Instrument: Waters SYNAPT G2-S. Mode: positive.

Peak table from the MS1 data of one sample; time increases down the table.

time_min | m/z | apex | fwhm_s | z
10.42 | 841.704 | 9.7e2 | 10 | -
10.42 | 993.953 | 5.8e2 | 24 | -
10.42 | 429.096 | 5.6e2 | 41 | -
10.45 | 687.229 | 8.8e2 | 39 | -
10.48 | 611.202 | 1.1e3 | 30 | -
10.54 | 832.719 | 9.4e2 | 84 | -
10.57 | 833.279 | 1.6e3 | 34 | -
10.57 | 269.100 | 5.8e2 | 32 | -
10.60 | 761.260 | 5.6e2 | 15 | -
10.73 | 980.320 | 1.9e3 | 77 | -
10.73 | 316.286 | 7.5e2 | 32 | -
10.73 | 1128.380 | 7.2e2 | 15 | -
10.82 | 762.244 | 7.7e2 | 21 | -
10.86 | 272.257 | 7.8e2 | 98 | -
10.89 | 686.226 | 1.8e3 | 34 | -
10.95 | 980.332 | 7.3e2 | 32 | -
11.20 | 803.689 | 1.2e3 | 36 | -
11.23 | 906.297 | 2.0e3 | 141 | 1
11.23 | 283.175 | 6.4e2 | 24 | -
11.33 | 738.263 | 7.6e2 | 75 | -
11.42 | 762.248 | 7.9e2 | 38 | -
11.42 | 1130.366 | 7.3e2 | 81 | -
11.42 | 327.203 | 6.2e2 | 40 | -
11.48 | 835.273 | 1.1e3 | 126 | -
11.48 | 818.704 | 9.2e2 | 90 | -
11.57 | 847.740 | 7.4e2 | 24 | -
11.60 | 981.331 | 8.8e2 | 20 | -
11.64 | 762.248 | 7.1e2 | 64 | -
11.70 | 269.098 | 6.2e2 | 24 | -
11.70 | 241.270 | 6.1e2 | 13 | -
11.79 | 164.123 | 1.7e3 | 175 | -
11.86 | 1057.345 | 1.3e3 | 43 | -
11.86 | 982.325 | 1.0e3 | 11 | -
11.86 | 1054.345 | 9.3e2 | 90 | -
11.86 | 459.486 | 7.5e2 | 26 | -
11.89 | 831.722 | 1.2e3 | 22 | -
11.92 | 686.223 | 1.5e3 | 64 | -
11.92 | 761.255 | 8.4e2 | 38 | -
12.01 | 133.079 | 6.3e2 | 18 | -
12.04 | 368.430 | 6.0e2 | 30 | -
